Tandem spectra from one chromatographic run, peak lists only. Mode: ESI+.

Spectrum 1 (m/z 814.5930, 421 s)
(179.1473 64); (213.0697 63); (294.3141 104); (312.3274 208); (349.2761 1000); (349.3199 89); (350.2768 246); (423.2905 83); (445.2690 120); (448.3184 120); (466.3300 923); (467.3327 269); (468.3378 121); (488.3127 158); (489.3168 108); (497.2545 68); (510.3015 71); (511.3004 67)

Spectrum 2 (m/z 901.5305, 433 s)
(322.9999 140); (329.2045 140); (341.3007 177); (349.2657 142); (366.0413 188); (381.2357 377); (382.2460 204); (384.0459 235); (425.2686 348); (426.2798 233); (500.4830 244); (504.3586 155); (518.4935 1000); (519.5021 401); (520.4995 250); (548.2830 191); (573.5204 157); (704.2287 151)

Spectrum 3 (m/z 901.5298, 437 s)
(107.0545 156); (341.3082 227); (357.2380 188); (366.0433 212); (381.2323 349); (384.0479 202); (453.9704 156); (459.9405 151); (500.4809 305); (518.4277 156); (518.4928 1000); (519.4965 378); (520.5068 176); (526.3273 268); (548.2924 383); (549.3104 229); (760.4918 156); (884.5208 154)

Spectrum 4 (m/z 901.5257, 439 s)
(262.2503 208); (341.3044 195); (366.0433 122); (384.0444 112); (473.2993 109); (491.1379 119); (500.4827 203); (518.4946 592); (519.5005 253); (520.5046 211); (526.3111 143); (527.3166 131); (530.3529 210); (530.3871 124); (532.3750 1000); (533.3771 156); (540.9902 122); (822.4805 131)

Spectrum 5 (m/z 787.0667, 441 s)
(104.1067 158); (125.0615 36); (191.0423 40); (358.2534 47); (383.2433 59); (397.2472 50); (398.2369 39); (401.2255 36); (412.3024 37); (473.3109 61); (474.3025 44); (513.9705 35); (529.3787 45); (530.3950 39); (532.3731 1000); (533.3742 226); (534.3740 85); (670.2958 38)

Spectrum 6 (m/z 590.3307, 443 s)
(46.9463 170); (81.0336 217); (104.1072 391); (121.0637 129); (160.1254 153); (211.0446 135); (261.0361 144); (292.6781 155); (338.1109 133); (339.2889 135); (347.1919 129); (380.2023 142); (403.1949 133); (451.2513 140); (473.1259 142); (473.3044 1000); (532.3718 467); (533.3765 198)

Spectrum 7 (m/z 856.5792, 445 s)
(94.0271 137); (104.1069 198); (213.0504 106); (340.2266 133); (389.7182 113); (397.2261 142); (451.2662 108); (473.2991 217); (474.3023 131); (493.2813 129); (495.3319 115); (530.4224 115); (531.4071 108); (532.3721 1000); (533.3729 350); (535.3184 117); (619.3041 113); (628.1407 115)

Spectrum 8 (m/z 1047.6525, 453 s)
(104.1090 132); (313.2729 119); (341.2617 142); (399.2861 787); (400.2935 175); (415.2704 114); (415.8499 136); (417.2988 1000); (418.3013 476); (420.7733 123); (471.3679 103); (491.2662 112); (530.2764 119); (590.3222 123); (653.3387 166); (682.1434 106); (685.4442 110); (729.3578 106)

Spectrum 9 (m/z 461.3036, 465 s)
(119.0880 84); (135.0823 84); (137.0591 139); (144.0925 84); (171.1350 113); (189.0964 107); (193.0862 102); (194.1262 84); (203.1439 81); (211.1167 92); (216.1049 81); (249.8807 95); (297.1843 117); (303.2702 91); (310.1911 89); (367.0693 83); (458.3509 83); (461.3032 1000)

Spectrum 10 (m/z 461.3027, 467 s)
(117.0748 90); (123.0820 97); (123.1195 91); (157.0513 96); (175.1468 105); (185.0887 93); (235.0530 87); (251.1487 102); (257.1187 110); (279.1205 90); (286.2222 102); (309.2816 88); (335.2948 91); (343.2067 93); (359.7408 88); (367.2674 88); (458.3554 96); (461.2998 1000)

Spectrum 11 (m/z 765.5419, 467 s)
(184.0748 160); (313.1720 31); (327.2294 199); (328.2299 65); (343.1920 37); (381.2299 47); (383.2575 45); (385.2725 100); (386.2911 76); (460.0215 41); (461.3033 1000); (461.7113 31); (462.3045 263); (463.3142 57); (465.3346 176); (465.4239 38); (483.3379 45); (730.4366 34)

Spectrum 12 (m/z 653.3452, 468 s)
(109.0325 113); (157.0984 103); (199.1490 124); (255.1843 125); (283.1533 104); (321.2352 102); (324.1668 128); (337.1020 316); (349.2103 1000); (350.2108 309); (351.2241 178); (390.2402 100); (539.2901 102); (557.2924 137); (575.3112 264); (635.3300 175); (636.3365 121); (653.3434 384)

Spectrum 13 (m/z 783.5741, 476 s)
(184.0725 172); (193.1579 291); (196.0809 128); (215.1767 110); (242.1055 108); (289.1691 112); (375.2185 113); (383.3248 117); (385.2689 215); (385.3590 151); (403.2844 1000); (403.3268 158); (404.2888 454); (405.2489 108); (477.1727 126); (568.4771 138); (587.4854 174); (604.4794 158)

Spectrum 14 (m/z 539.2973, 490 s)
(125.0169 127); (155.0152 133); (223.1780 116); (269.2235 122); (281.3066 141); (282.2816 114); (283.2938 118); (361.1220 143); (393.1634 129); (394.2440 118); (422.9531 112); (437.2677 188); (453.2125 116); (477.2898 112); (503.2871 108); (520.3621 108); (521.2921 196); (539.2963 1000)

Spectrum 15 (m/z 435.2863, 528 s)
(86.0033 218); (95.0906 242); (99.0807 230); (103.0533 258); (113.0013 905); (148.1219 290); (151.0710 194); (155.0079 242); (161.1331 210); (169.0254 1000); (169.0606 210); (205.0780 274); (205.1235 286); (249.2591 254); (263.1268 226); (390.2209 234); (397.3488 210); (433.2974 218)

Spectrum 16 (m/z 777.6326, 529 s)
(98.9858 103); (241.9728 124); (248.8640 105); (307.2194 103); (363.0288 117); (365.1508 105); (365.3016 547); (366.3091 258); (367.3181 1000); (368.3256 124); (376.3287 113); (379.2961 113); (411.2498 151); (417.2091 126); (430.4432 124); (431.2534 115); (460.2267 134); (497.4717 111)

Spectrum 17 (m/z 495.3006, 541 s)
(86.0642 177); (87.0444 162); (152.0108 246); (163.0034 162); (175.0287 168); (178.0979 180); (180.9557 168); (184.0762 189); (186.0692 165); (197.0008 171); (219.1815 198); (227.0526 180); (230.0849 189); (253.1439 177); (329.2587 180); (371.1792 207); (477.8292 159); (495.2970 1000)

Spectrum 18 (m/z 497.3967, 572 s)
(87.0443 61); (124.0919 50); (139.0760 57); (148.1218 62); (158.9585 61); (184.8877 135); (185.0509 59); (189.0473 69); (200.9062 60); (242.8391 65); (256.2589 52); (270.3094 55); (308.8099 68); (329.2295 71); (494.4477 52); (494.5666 144); (495.5595 83); (497.3968 1000)

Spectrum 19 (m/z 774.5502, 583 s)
(107.0507 34); (133.0894 38); (151.0176 38); (195.0057 40); (200.8673 34); (237.1213 36); (238.9862 36); (306.8925 36); (353.0733 44); (356.2666 35); (368.1948 38); (432.7607 34); (500.4787 68); (615.8086 38); (651.8575 40); (674.9113 37); (771.5339 43); (774.5506 1000)

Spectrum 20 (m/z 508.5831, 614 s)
(133.0870 91); (148.0931 96); (158.0098 101); (161.9748 99); (168.0338 89); (189.0231 99); (195.0695 104); (242.8459 128); (249.1603 85); (261.0870 94); (272.0693 86); (282.2907 88); (290.1170 93); (301.1735 89); (317.2122 96); (366.1417 96); (505.3285 91); (508.5841 1000)

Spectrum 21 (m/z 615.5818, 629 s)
(158.9631 114); (161.0955 112); (163.1481 112); (178.9665 123); (179.0862 110); (207.2073 102); (216.9185 121); (231.1959 127); (244.9317 121); (253.9416 116); (258.2743 123); (269.1457 108); (337.1032 112); (381.2849 121); (534.2805 131); (613.5100 171); (613.5703 112); (615.5767 1000)

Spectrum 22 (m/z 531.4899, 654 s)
(50.9794 163); (101.1016 186); (107.9702 142); (123.0627 165); (125.9416 163); (138.9102 146); (150.0350 158); (158.9635 167); (231.2116 153); (241.0807 151); (255.1252 244); (265.1826 153); (270.9660 146); (340.2869 142); (403.2737 181); (461.2053 153); (498.5025 142); (531.4854 1000)

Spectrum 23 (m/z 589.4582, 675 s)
(104.0148 141); (112.0790 156); (124.1271 130); (128.9546 229); (161.0218 158); (196.8691 136); (207.1122 141); (215.0364 130); (226.9530 132); (266.0103 154); (268.1804 147); (276.0400 152); (296.2798 182); (336.9488 167); (374.7213 136); (587.4086 185); (587.5457 721); (589.4579 1000)

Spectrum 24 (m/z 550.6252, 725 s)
(80.9473 97); (101.0688 86); (130.9643 120); (137.0597 97); (139.0426 93); (165.9239 81); (167.0473 97); (194.0950 102); (216.9231 133); (239.1228 87); (248.8878 105); (253.9307 84); (269.0823 108); (290.9758 87); (355.1245 93); (365.1320 84); (482.7144 87); (550.6241 1000)

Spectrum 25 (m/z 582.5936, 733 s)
(107.9736 128); (171.1394 134); (195.1159 136); (201.0693 123); (202.1475 130); (221.1156 146); (233.9142 136); (249.1017 123); (276.0344 155); (281.2917 444); (282.2790 1000); (283.2818 169); (299.3076 552); (299.7009 149); (300.3048 213); (415.0425 134); (537.5384 138); (580.5059 149)

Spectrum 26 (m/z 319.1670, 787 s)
(86.0366 115); (159.0960 102); (182.0886 97); (197.0260 97); (199.1719 105); (200.1212 102); (211.1142 119); (213.1153 323); (214.1159 110); (216.9214 97); (226.1520 116); (230.2478 97); (236.1077 206); (237.1138 177); (238.1080 208); (261.1149 208); (278.1368 174); (319.1679 1000)

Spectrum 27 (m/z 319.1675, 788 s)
(150.0688 77); (175.1342 83); (182.0808 72); (197.0764 72); (212.1056 71); (213.1164 295); (215.1190 109); (217.0622 72); (219.1318 89); (237.1125 130); (238.1051 78); (238.2001 81); (240.1430 82); (262.1205 120); (266.0212 105); (277.1687 89); (278.1373 147); (319.1666 1000)

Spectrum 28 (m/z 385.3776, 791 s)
(95.0853 101); (125.0548 104); (134.9969 134); (192.1511 86); (217.1379 109); (242.1087 93); (256.1540 104); (265.1007 99); (295.2037 102); (322.3088 92); (324.3258 1000); (325.1235 113); (325.3292 377); (325.3637 88); (326.3309 88); (367.1915 90); (370.1916 90); (371.1177 90)

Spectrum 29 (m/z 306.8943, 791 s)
(124.0864 293); (125.0780 268); (149.0694 127); (149.0936 129); (165.1114 386); (166.1016 146); (167.1123 139); (168.8746 120); (172.0147 134); (207.1246 1000); (208.1300 155); (209.1660 164); (216.1197 136); (249.1342 302); (250.1314 282); (260.8918 146); (268.1615 132); (292.1311 148)

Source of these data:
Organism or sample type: Porites
Instrument: maXis
Study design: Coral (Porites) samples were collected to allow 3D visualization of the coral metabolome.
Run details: material: coral tissue
Dataset: 3D Coral Metabolomics
Tags: coral
MassIVE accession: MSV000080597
